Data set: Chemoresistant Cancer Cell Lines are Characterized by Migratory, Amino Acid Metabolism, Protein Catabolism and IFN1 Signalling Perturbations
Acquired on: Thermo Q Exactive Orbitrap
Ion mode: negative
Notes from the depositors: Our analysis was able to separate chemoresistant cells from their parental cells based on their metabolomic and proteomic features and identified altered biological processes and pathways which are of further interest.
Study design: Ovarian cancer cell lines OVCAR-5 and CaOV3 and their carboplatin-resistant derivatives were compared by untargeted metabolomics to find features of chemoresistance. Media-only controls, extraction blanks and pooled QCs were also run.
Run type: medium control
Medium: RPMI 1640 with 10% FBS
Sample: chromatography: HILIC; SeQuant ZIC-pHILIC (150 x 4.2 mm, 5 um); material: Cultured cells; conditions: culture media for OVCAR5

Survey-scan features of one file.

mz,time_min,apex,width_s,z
96.9354,0.30,6.2e6,6,-
98.9336,0.31,3.2e6,16,-
96.9354,0.77,6.4e6,25,-
98.9336,0.98,3.5e6,62,-
96.9354,1.11,6.2e6,13,-
96.9354,1.29,6.3e6,6,-
96.9354,1.49,6.3e6,12,-
98.9336,1.59,3.0e6,7,-
96.9353,1.74,6.0e6,4,-
98.9336,1.80,3.2e6,22,-
96.9354,1.88,6.2e6,11,-
96.9354,2.11,6.1e6,19,-
96.9354,2.29,6.2e6,6,-
98.9336,2.40,3.3e6,27,-
98.9336,2.56,3.1e6,9,-
96.9354,2.69,6.4e6,18,-
98.9336,2.78,3.1e6,5,-
96.9354,2.84,6.2e6,7,-
96.9354,2.93,6.0e6,13,-
287.1425,3.00,2.6e6,10,2
273.1269,3.05,2.5e7,15,2
274.1259,3.05,2.6e6,12,-
473.2815,3.11,1.2e7,15,1
655.4200,3.11,3.2e6,9,1
186.9055,3.13,3.2e6,8,-
311.2953,3.14,1.1e7,24,-
535.2818,3.14,3.3e6,11,-
367.2847,3.16,1.1e7,15,1
339.1992,3.17,2.2e7,17,1
426.9673,3.17,7.0e6,12,1
325.1838,3.19,3.6e7,17,1
283.2028,3.19,3.5e6,14,-
312.2988,3.19,2.8e6,28,-
311.1683,3.20,5.1e7,15,1
353.1989,3.20,3.7e6,12,-
265.1475,3.23,1.1e8,13,1
309.1733,3.23,6.0e6,13,1
669.4757,3.23,3.0e6,12,-
280.2362,3.23,2.8e6,15,-
283.2637,3.25,9.6e8,37,1
297.1524,3.25,2.2e7,14,1
269.2483,3.25,2.1e7,22,1
327.2324,3.25,9.6e6,18,1
329.2485,3.25,4.4e6,18,-
405.6589,3.25,3.5e6,27,-
313.1635,3.25,2.7e6,7,-
431.3371,3.25,2.6e6,23,-
281.2483,3.26,5.6e7,21,1
641.5719,3.26,1.2e7,16,1
305.2490,3.26,5.4e6,16,1
336.3265,3.26,5.1e6,23,-
686.4198,3.26,3.4e6,14,-
303.2327,3.28,1.6e7,18,1
283.2311,3.28,7.0e6,33,-
640.3994,3.28,6.3e6,12,1
283.3058,3.28,3.1e6,21,-
255.2685,3.28,3.1e6,6,-
357.3005,3.29,4.9e7,49,1
401.2903,3.29,1.6e7,52,1
613.5403,3.31,2.0e7,17,1
279.2327,3.31,1.2e7,18,-
715.6086,3.31,9.2e6,24,-
297.2434,3.31,5.7e6,20,-
375.3111,3.31,5.1e6,30,-
658.5160,3.31,5.1e6,13,-
267.2326,3.31,3.2e6,16,-
444.0614,3.31,2.9e6,17,-
255.2546,3.32,6.1e6,23,-
283.2892,3.32,5.5e6,23,-
749.4956,3.32,5.2e6,20,1
301.2168,3.32,2.7e6,15,-
359.2217,3.32,2.5e6,16,-
371.2785,3.32,2.5e6,22,-
253.2172,3.34,1.1e7,14,1
376.2509,3.34,5.0e6,23,-
403.3057,3.34,4.3e6,29,-
659.5443,3.34,3.0e6,6,-
255.2325,3.35,1.1e9,35,1
436.2446,3.35,3.5e7,31,-
241.2171,3.35,1.6e7,19,1
347.2795,3.35,6.9e6,37,-
630.4843,3.35,6.2e6,14,-
283.2378,3.35,5.3e6,23,-
723.5949,3.35,3.8e6,17,-
732.5513,3.35,3.0e6,13,1
374.2440,3.37,1.5e8,29,-
585.5091,3.37,1.3e7,15,1
248.0796,3.37,9.8e6,14,2
716.6114,3.37,4.5e6,28,1
269.2117,3.37,3.2e6,14,-
615.5463,3.37,2.6e6,13,-
255.2044,3.38,7.3e6,35,-
659.5486,3.38,5.7e6,19,-
255.2107,3.38,5.6e6,9,-
299.2586,3.38,3.4e6,15,-
227.2014,3.40,1.0e8,18,1
277.1805,3.40,2.1e7,12,1
437.2482,3.40,8.6e6,33,-
688.5809,3.40,6.2e6,23,1
375.2475,3.41,3.3e7,30,-
239.1286,3.41,9.6e6,9,1
450.2189,3.41,5.0e6,16,-
538.1478,3.41,4.1e6,14,-
760.5474,3.41,4.0e6,14,1
557.4777,3.41,3.3e6,13,-
357.2820,3.43,5.3e6,14,-
357.7843,3.43,4.5e6,11,-
418.3169,3.43,3.6e6,45,-
660.5488,3.43,2.9e6,23,-
330.2726,3.44,9.0e6,44,-
403.6610,3.44,5.8e6,26,-
371.2983,3.44,4.8e6,11,2
271.2273,3.44,3.0e6,22,-
192.1441,3.46,3.2e8,14,2
385.2952,3.46,2.5e8,14,1
199.1701,3.46,2.5e7,19,1
293.1757,3.46,1.7e7,12,1
310.7331,3.46,1.2e7,24,-
316.7258,3.46,7.0e6,26,-
401.6627,3.46,6.0e6,26,-
399.6651,3.46,2.6e6,18,-
447.2169,3.47,4.1e7,15,1
312.7306,3.47,2.2e7,30,-
314.7286,3.47,1.5e7,31,-
687.5772,3.47,1.1e7,30,-
255.1960,3.47,5.2e6,21,-
536.1495,3.47,4.4e6,15,1
329.2692,3.49,3.9e7,43,-
390.2858,3.49,4.8e6,38,-
435.2512,3.49,3.5e6,23,-
241.0718,3.49,2.9e6,14,-
258.2416,3.49,2.5e6,12,-
185.1544,3.50,5.7e6,11,-
219.1751,3.52,1.3e7,39,1
221.1545,3.52,2.9e6,18,-
373.2589,3.53,1.3e7,44,-
541.4461,3.53,8.3e6,8,1
558.3903,3.53,2.6e6,9,-
183.1387,3.55,5.2e8,10,1
513.4150,3.55,1.2e7,8,1
371.9676,3.55,2.5e6,7,-
255.1879,3.56,5.5e6,15,-
255.2690,3.56,4.2e6,19,-
283.2118,3.56,3.4e6,15,-
283.3245,3.56,2.8e6,13,-
205.1594,3.59,1.2e7,36,-
171.1388,3.59,1.0e7,10,1
255.2765,3.59,3.3e6,9,-
724.4276,3.59,2.7e6,10,-
365.1169,3.61,1.1e8,11,1
740.3678,3.61,4.1e6,10,-
695.3942,3.61,2.6e6,13,1
287.1394,3.62,4.7e6,10,1
181.1232,3.62,2.9e6,9,-
255.1805,3.64,4.1e6,8,-
283.2033,3.64,2.8e6,7,-
723.4244,3.65,5.6e6,12,-
582.3400,3.65,4.1e6,30,-
253.1441,3.67,5.2e6,11,-
498.2887,3.67,4.4e6,14,1
157.1231,3.68,2.4e7,10,1
695.5632,3.71,4.3e6,33,1
584.3557,3.74,4.7e6,31,-
420.2960,3.74,3.4e6,56,-
474.6274,3.77,2.6e6,23,-
557.3286,3.79,2.6e6,38,-
708.3426,3.80,6.0e6,13,1
691.3988,3.82,1.8e7,13,1
430.9890,3.82,7.0e6,13,1
521.9199,3.82,5.2e6,12,1
333.0909,3.83,3.8e8,11,1
192.0485,3.83,1.0e8,11,1
289.1013,3.83,2.2e7,12,1
667.1894,3.83,1.3e7,7,1
729.1105,3.83,9.2e6,10,1
413.0235,3.83,3.8e6,18,-
556.3245,3.85,8.0e6,40,-
663.3671,3.85,6.9e6,13,1
276.7991,3.85,5.1e6,45,-
519.9212,3.85,4.2e6,12,1
610.8519,3.85,2.5e6,12,1
143.1076,3.86,4.9e6,10,-
274.8010,3.92,3.8e6,44,-
695.5637,3.97,3.9e6,23,1
448.3065,4.00,2.6e6,10,-
201.1858,4.01,2.2e7,12,1
381.0126,4.01,3.0e6,14,-
201.1184,4.03,2.4e7,12,-
201.1086,4.03,1.3e7,6,-
263.0705,4.03,5.7e6,24,-
354.0019,4.03,3.0e6,21,-
696.4802,4.03,2.5e6,12,-
403.3058,4.04,7.1e7,9,1
201.1747,4.04,2.3e7,10,-
559.4571,4.04,2.2e7,10,1
531.4253,4.04,2.0e7,11,1
201.1131,4.04,1.5e7,18,-
576.4015,4.04,8.2e6,10,1
478.9106,4.04,7.8e6,24,-
480.9087,4.04,6.4e6,15,-
476.9122,4.04,6.1e6,12,-
201.0737,4.04,3.5e6,7,-
379.0138,4.04,3.4e6,10,-
223.1309,4.04,2.6e6,13,-
290.0817,4.06,1.2e7,15,-
352.0035,4.06,3.6e6,11,-
567.8430,4.06,2.6e6,20,-
389.9781,4.07,1.4e7,11,-
387.9805,4.07,9.1e6,13,-
201.2245,4.07,4.8e6,14,-
391.9756,4.09,5.8e6,11,-
265.0694,4.09,3.5e6,20,-
723.5945,4.09,3.4e6,21,-
692.4019,4.09,2.7e6,14,-
539.4109,4.10,2.8e6,23,-
187.0067,4.13,4.6e6,12,-
437.2411,4.13,3.3e6,16,-
201.1083,4.19,5.6e6,5,-
413.0235,4.21,2.9e6,8,-
381.6989,4.22,2.8e6,20,-
451.3282,4.25,5.2e6,13,-
298.7600,4.25,2.9e6,41,-
513.3284,4.27,7.2e6,12,-
514.3238,4.27,6.7e6,10,-
292.0804,4.30,4.6e6,24,-
129.0556,4.30,3.5e6,6,-
201.1493,4.32,8.9e9,5,1
403.3057,4.32,2.7e8,4,1
350.1175,4.32,8.3e6,5,-
513.1534,4.32,6.5e6,6,-
199.1340,4.32,5.9e6,5,-
567.4439,4.32,2.8e6,7,-
225.7955,4.33,2.1e7,24,-
217.1440,4.33,1.0e7,5,-
323.1065,4.33,8.5e6,5,-
199.7128,4.33,8.1e6,5,-
115.0762,4.33,4.3e6,6,-
223.7980,4.35,3.2e7,24,-
371.2182,4.35,2.8e7,5,1
221.8002,4.35,2.1e7,24,-
185.1056,4.35,1.0e7,5,-
452.0948,4.35,4.2e6,4,-
132.8676,4.36,1.5e7,15,-
134.8651,4.36,1.4e7,16,-
225.1604,4.36,1.1e7,14,-
136.8626,4.36,5.7e6,15,-
159.0660,4.36,4.6e6,21,-
227.7930,4.36,4.1e6,25,-
375.2477,4.36,3.0e6,12,1
192.0664,4.39,5.3e6,34,-
205.1594,4.39,3.1e6,16,-
114.9015,4.42,1.0e7,29,-
123.9017,4.45,1.3e7,20,-
125.8995,4.47,8.3e6,22,-
116.8994,4.53,6.6e6,31,-
178.0507,4.53,5.7e6,19,1
187.0067,4.53,3.1e6,59,-
232.7634,4.54,2.8e6,20,-
96.9354,4.59,3.6e6,10,-
96.9354,4.71,3.7e6,6,-
209.8274,4.81,3.9e6,114,-
205.8319,4.83,7.5e7,113,-
203.8341,4.83,6.3e7,114,-
207.8297,4.83,3.0e7,113,-
351.1015,4.94,1.4e7,36,1
307.1118,4.95,4.2e7,41,-
228.1265,5.01,2.1e7,40,-
308.1151,5.01,7.3e6,40,-
229.1334,5.03,4.2e6,38,-
294.7645,5.13,5.6e7,130,-
116.9069,5.15,1.6e7,72,-
333.0910,5.15,8.7e6,45,1
192.0485,5.18,2.6e6,42,-
120.9010,5.24,5.4e6,77,-
118.9039,5.27,1.6e7,77,-
103.0399,5.28,3.1e6,20,1
372.7807,5.33,2.9e6,57,-
281.8502,5.36,3.8e6,56,-
283.8484,5.36,3.3e6,56,-
112.9854,5.38,3.8e7,66,-
103.0398,5.41,3.6e6,7,-
292.7667,5.42,3.4e7,130,1
296.7625,5.42,3.4e7,130,-
298.7604,5.42,9.3e6,126,-
96.9354,5.48,4.3e6,44,-
103.0398,5.51,3.5e6,9,-
96.9354,5.71,4.4e6,14,-
383.6971,5.80,2.1e7,145,-
385.6951,5.80,1.7e7,146,-
218.1030,5.80,2.7e6,77,1
96.9354,5.83,4.3e6,4,-
103.0399,5.83,3.3e6,13,-
381.6992,5.86,9.7e6,147,-
387.6932,5.86,7.0e6,146,1
189.8644,5.88,4.9e6,149,-
96.9354,5.95,4.7e6,23,-
185.8680,5.97,2.4e7,155,-
187.8662,5.97,2.1e7,147,-
278.7969,5.97,4.6e6,288,-
353.0483,6.10,1.1e7,83,1
276.7987,6.10,1.1e7,280,-
96.9354,6.25,4.3e6,5,-
213.8993,6.27,4.1e6,72,-
199.8838,6.33,3.7e6,93,-
215.8974,6.38,3.9e6,72,-
201.8818,6.39,3.4e6,90,-
290.8145,6.41,4.6e6,82,-
219.8476,6.51,5.3e6,91,-
474.6277,6.56,7.8e6,83,-
472.6296,6.56,7.0e6,89,-
476.6257,6.56,4.6e6,73,-
288.8163,6.56,3.5e6,81,-
470.6315,6.56,2.8e6,71,1
304.8300,6.56,2.6e6,68,-
217.8497,6.66,4.7e6,92,-
397.7124,6.85,2.8e6,64,-
310.7783,6.86,3.2e6,77,-
561.5622,6.89,2.8e6,57,-
201.1806,6.98,2.7e6,5,-
308.7803,7.00,5.4e6,77,1
306.7821,7.00,3.3e6,77,-
107.9338,7.03,2.8e6,320,-
563.5602,7.04,2.6e6,70,-
201.1493,7.06,3.1e8,50,1
105.9356,7.09,5.5e6,340,-
196.8664,7.09,4.6e6,253,-
194.8682,7.10,5.0e6,336,-
401.6630,7.10,3.5e6,20,-
403.6608,7.10,3.4e6,25,-
513.3283,7.12,3.9e7,9,1
451.3280,7.12,3.6e7,9,1
227.2013,7.12,3.1e6,67,1
285.7989,7.12,2.9e6,71,-
556.3244,7.12,2.5e6,12,1
739.4962,7.13,2.9e7,8,1
677.4949,7.13,1.6e7,8,1
115.0762,7.13,6.8e6,5,1
242.1864,7.13,2.5e6,5,-
225.1605,7.15,9.9e7,5,1
159.0660,7.15,2.0e7,4,-
171.0660,7.15,6.1e6,4,-
127.0398,7.15,6.0e6,4,-
241.9960,7.15,3.5e6,5,2
371.0587,7.16,3.3e7,5,1
350.1175,7.16,1.4e7,4,1
323.1066,7.16,1.2e7,4,1
805.3842,7.16,1.0e7,5,1
176.0206,7.16,8.7e6,5,2
1031.5521,7.16,3.8e6,4,1
579.2153,7.16,3.5e6,4,1
157.0503,7.16,2.6e6,5,-
365.7312,7.16,2.5e6,101,-
353.0481,7.18,3.9e8,5,1
178.0507,7.18,9.9e7,4,1
192.0664,7.18,4.2e7,4,1
121.0405,7.18,2.2e7,4,1
121.0293,7.18,2.1e7,4,-
513.1538,7.18,2.1e7,4,1
217.1442,7.18,1.4e7,4,1
117.0555,7.18,1.0e7,4,-
172.0613,7.18,8.5e6,3,-
452.0950,7.18,5.1e6,4,-
158.0819,7.18,4.9e6,4,-
133.0868,7.18,4.8e6,3,-
125.0354,7.18,4.4e6,5,-
150.9891,7.18,4.2e6,4,-
101.0606,7.18,4.0e6,4,-
209.0451,7.18,2.7e6,4,-
165.0779,7.19,4.9e6,5,-
274.8007,7.22,7.7e6,280,-
96.9354,7.28,4.0e6,7,-
96.9354,7.36,4.5e6,15,-
187.8662,7.47,2.5e7,157,1
96.9354,7.63,3.8e6,8,-
292.7667,7.65,3.7e7,182,-
351.1015,7.68,4.4e6,39,1
168.0663,7.75,1.3e7,13,1
133.9915,7.91,2.5e6,14,-
96.9354,7.94,4.0e6,9,-
96.9354,8.03,4.1e6,6,-
298.7604,8.06,9.8e6,182,-
204.0663,8.13,2.6e6,15,1
96.9354,8.15,4.3e6,6,-
96.9354,8.21,4.3e6,8,-
294.7645,8.30,5.9e7,183,-
296.7624,8.30,3.7e7,183,-
185.8680,8.30,2.9e7,157,1
189.8644,8.30,5.6e6,157,-
218.0666,8.31,3.0e6,11,1
96.9354,8.33,3.7e6,16,-
111.0198,8.36,3.6e6,10,1
218.1030,8.56,1.7e7,15,1
175.0471,8.60,2.7e6,18,-
228.1265,8.62,6.0e7,15,-
351.1014,8.62,4.3e7,15,1
229.1334,8.63,1.3e7,15,1
703.2100,8.63,1.1e7,13,1
413.0230,8.63,2.9e6,24,1
307.1116,8.65,1.3e8,16,1
96.9354,8.89,3.6e6,5,-
